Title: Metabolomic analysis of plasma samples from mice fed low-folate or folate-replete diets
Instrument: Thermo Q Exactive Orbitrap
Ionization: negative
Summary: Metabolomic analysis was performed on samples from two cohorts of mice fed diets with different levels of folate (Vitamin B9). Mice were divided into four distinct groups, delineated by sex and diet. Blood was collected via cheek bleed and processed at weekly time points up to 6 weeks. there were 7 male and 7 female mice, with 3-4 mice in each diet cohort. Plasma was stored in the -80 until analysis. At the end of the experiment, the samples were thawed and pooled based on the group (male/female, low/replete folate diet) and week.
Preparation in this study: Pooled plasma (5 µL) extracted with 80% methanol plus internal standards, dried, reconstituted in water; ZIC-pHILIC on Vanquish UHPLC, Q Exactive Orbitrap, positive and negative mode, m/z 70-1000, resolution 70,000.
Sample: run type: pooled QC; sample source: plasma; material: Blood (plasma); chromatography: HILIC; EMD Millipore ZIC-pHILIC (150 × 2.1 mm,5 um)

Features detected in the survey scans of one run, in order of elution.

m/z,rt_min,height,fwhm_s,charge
377.143,5.68,6.4e4,187,-
136.102,5.68,3.1e4,17,-
196.098,5.68,2.7e4,170,-
193.088,5.68,2.6e4,26,-
445.942,5.68,2.2e4,12,-
382.031,5.68,2.2e4,7,-
139.040,5.68,2.2e4,18,-
198.078,5.68,2.0e4,112,-
517.854,5.68,1.7e4,14,-
383.984,5.68,1.7e4,11,-
125.900,5.70,1.0e5,9,-
347.957,5.70,1.0e5,14,-
341.176,5.70,6.9e4,21,-
311.070,5.70,6.7e4,15,-
330.943,5.70,5.9e4,12,-
192.002,5.70,5.6e4,14,-
290.983,5.70,5.0e4,13,-
290.182,5.70,4.8e4,14,-
114.024,5.70,3.3e4,13,-
166.062,5.70,3.2e4,41,-
187.033,5.70,2.9e4,7,-
443.945,5.70,2.7e4,13,-
190.051,5.70,2.7e4,17,-
284.025,5.70,2.6e4,32,-
436.830,5.70,2.6e4,23,-
469.013,5.70,2.4e4,184,-
159.103,5.70,1.7e4,13,-
426.931,5.72,8.1e4,15,-
357.885,5.72,3.8e4,177,-
301.057,5.72,3.4e4,20,-
243.124,5.72,3.2e4,15,-
226.969,5.72,3.1e4,13,-
148.991,5.72,2.7e4,12,-
252.965,5.72,2.6e4,7,-
173.082,5.72,2.3e4,10,-
203.869,5.72,2.2e4,111,-
360.878,5.72,2.1e4,43,-
221.119,5.72,1.7e4,14,-
115.021,5.74,1.1e5,14,-
289.986,5.74,6.4e4,15,-
300.113,5.74,3.2e4,12,-
198.866,5.74,3.0e4,204,-
168.059,5.74,2.8e4,324,-
368.961,5.74,2.6e4,11,-
211.009,5.74,2.6e4,18,-
121.041,5.74,2.5e4,8,-
309.102,5.74,2.4e4,72,-
133.032,5.74,2.3e4,14,-
462.855,5.74,2.2e4,29,-
551.957,5.74,2.2e4,7,-
456.833,5.74,1.8e4,32,-
444.942,5.76,9.9e4,15,-
221.013,5.76,9.8e4,14,-
89.030,5.76,4.2e4,12,-
180.034,5.76,3.7e4,13,-
260.929,5.76,2.9e4,231,-
420.171,5.76,2.2e4,18,-
295.228,5.76,1.6e4,21,-
216.922,5.76,1.5e4,31,-
262.990,5.78,5.8e4,18,-
89.001,5.78,4.9e4,9,-
71.014,5.78,4.0e4,18,-
471.010,5.78,2.7e4,34,-
181.062,5.78,2.6e4,144,-
425.934,5.78,2.4e4,12,-
288.058,5.78,1.9e4,60,-
247.138,5.78,1.8e4,5,-
226.182,5.78,1.8e4,14,-
280.904,5.80,1.4e5,374,-
89.047,5.80,1.1e5,7,-
392.033,5.80,4.4e4,241,-
420.856,5.80,4.4e4,204,-
491.992,5.80,4.0e4,248,-
188.093,5.80,2.3e4,26,-
180.067,5.80,2.0e4,23,-
140.036,5.80,1.9e4,59,-
205.868,5.80,1.8e4,57,-
149.098,5.80,1.6e4,19,-
244.119,5.80,1.6e4,7,-
562.816,5.82,2.1e4,14,-
468.144,5.82,1.9e4,7,-
178.055,5.82,1.9e4,38,-
151.077,5.82,1.8e4,60,-
297.918,5.84,4.9e4,252,-
226.109,5.84,4.4e4,70,-
107.050,5.84,2.4e4,27,-
480.866,5.84,1.7e4,25,-
243.019,5.84,1.6e4,8,-
172.107,5.84,1.5e4,12,-
167.054,5.86,3.6e4,182,-
569.970,5.86,1.6e4,18,-
138.988,5.86,1.6e4,10,-
94.030,5.88,1.6e4,18,-
268.947,5.88,1.6e4,12,-
159.887,5.90,3.6e4,11,-
273.077,5.90,2.8e4,14,-
346.924,5.90,2.4e4,13,-
92.026,5.90,1.8e4,22,-
185.869,5.92,1.7e4,19,-
235.954,5.94,1.1e5,14,-
194.046,5.94,4.8e4,22,-
327.986,5.94,2.4e4,86,-
215.065,5.94,2.0e4,11,-
82.961,5.94,1.8e4,20,-
402.889,5.94,1.8e4,19,-
391.909,5.94,1.6e4,12,-
313.932,5.96,1.2e5,16,-
214.833,5.96,1.1e5,343,-
371.067,5.96,2.6e4,49,-
314.931,5.96,2.2e4,12,-
123.045,5.96,1.6e4,25,-
200.174,5.98,2.6e4,166,-
161.885,5.98,1.7e4,11,-
180.067,5.98,1.6e4,16,-
166.047,6.02,2.8e4,53,-
379.910,6.02,2.2e4,58,-
296.878,6.02,2.2e4,23,-
360.878,6.02,1.8e4,26,-
176.930,6.02,1.6e4,22,-
152.003,6.04,1.2e5,16,-
210.078,6.06,1.6e4,29,-
551.958,6.06,1.5e4,17,-
334.028,6.08,3.6e4,17,-
269.126,6.08,2.9e4,23,-
324.074,6.08,1.9e4,13,-
412.826,6.08,1.9e4,22,-
154.063,6.08,1.8e4,14,-
99.020,6.08,1.7e4,22,-
106.041,6.08,1.6e4,7,-
105.020,6.08,1.5e4,12,-
371.869,6.10,1.9e4,13,-
348.193,6.10,1.9e4,6,-
128.072,6.10,1.9e4,78,-
217.073,6.10,1.6e4,11,-
290.182,6.12,2.5e4,11,-
136.101,6.12,1.8e4,12,-
343.065,6.14,9.8e4,206,-
311.071,6.14,5.0e4,14,-
94.984,6.14,2.9e4,28,-
484.880,6.14,2.8e4,126,-
74.025,6.14,1.7e4,18,-
268.071,6.14,1.6e4,17,-
449.026,6.16,6.7e4,16,-
116.036,6.16,5.5e4,23,-
116.072,6.16,4.8e4,18,-
166.062,6.16,3.1e4,6,-
178.073,6.16,1.6e4,7,-
289.056,6.18,7.9e4,17,-
478.162,6.18,3.7e4,18,-
458.841,6.18,3.1e4,71,-
193.088,6.18,1.8e4,35,-
329.049,6.20,3.3e4,17,-
527.003,6.20,2.8e4,12,-
172.143,6.20,2.5e4,203,-
184.098,6.20,2.4e4,201,-
412.092,6.20,2.4e4,231,-
288.059,6.20,1.7e4,7,-
172.098,6.20,1.6e4,18,-
166.062,6.22,3.2e4,6,-
217.084,6.22,1.8e4,12,-
305.177,6.22,1.5e4,16,-
215.838,6.24,3.6e4,13,-
311.114,6.24,2.6e4,126,-
420.170,6.24,2.1e4,14,-
383.984,6.24,1.8e4,13,-
149.098,6.24,1.7e4,8,-
230.115,6.24,1.7e4,7,-
144.067,6.26,2.4e4,22,-
125.097,6.26,1.9e4,53,-
362.003,6.26,1.8e4,14,-
327.110,6.26,1.7e4,18,-
119.035,6.28,7.8e4,18,-
224.804,6.28,2.3e4,10,-
301.121,6.28,2.1e4,11,-
300.987,6.28,2.1e4,22,-
138.056,6.28,1.7e4,50,-
247.138,6.28,1.7e4,20,-
126.905,6.30,5.7e4,16,-
154.051,6.30,2.2e4,70,-
203.092,6.30,2.0e4,24,-
372.972,6.30,1.8e4,18,-
231.088,6.30,1.5e4,7,-
150.018,6.32,4.5e4,14,-
173.010,6.32,2.0e4,29,-
306.077,6.32,1.6e4,18,-
289.141,6.32,1.5e4,12,-
361.968,6.34,5.5e4,14,-
324.006,6.34,5.5e4,16,-
359.133,6.34,5.3e4,18,-
296.115,6.34,2.7e4,175,-
330.020,6.34,2.3e4,14,-
339.124,6.36,2.6e4,14,-
190.010,6.36,2.2e4,10,-
308.015,6.36,2.2e4,11,-
82.030,6.36,1.9e4,56,-
330.998,6.36,1.8e4,23,-
374.117,6.38,9.3e4,13,-
319.078,6.38,7.6e4,12,-
134.050,6.38,7.3e4,16,-
325.092,6.38,5.2e4,13,-
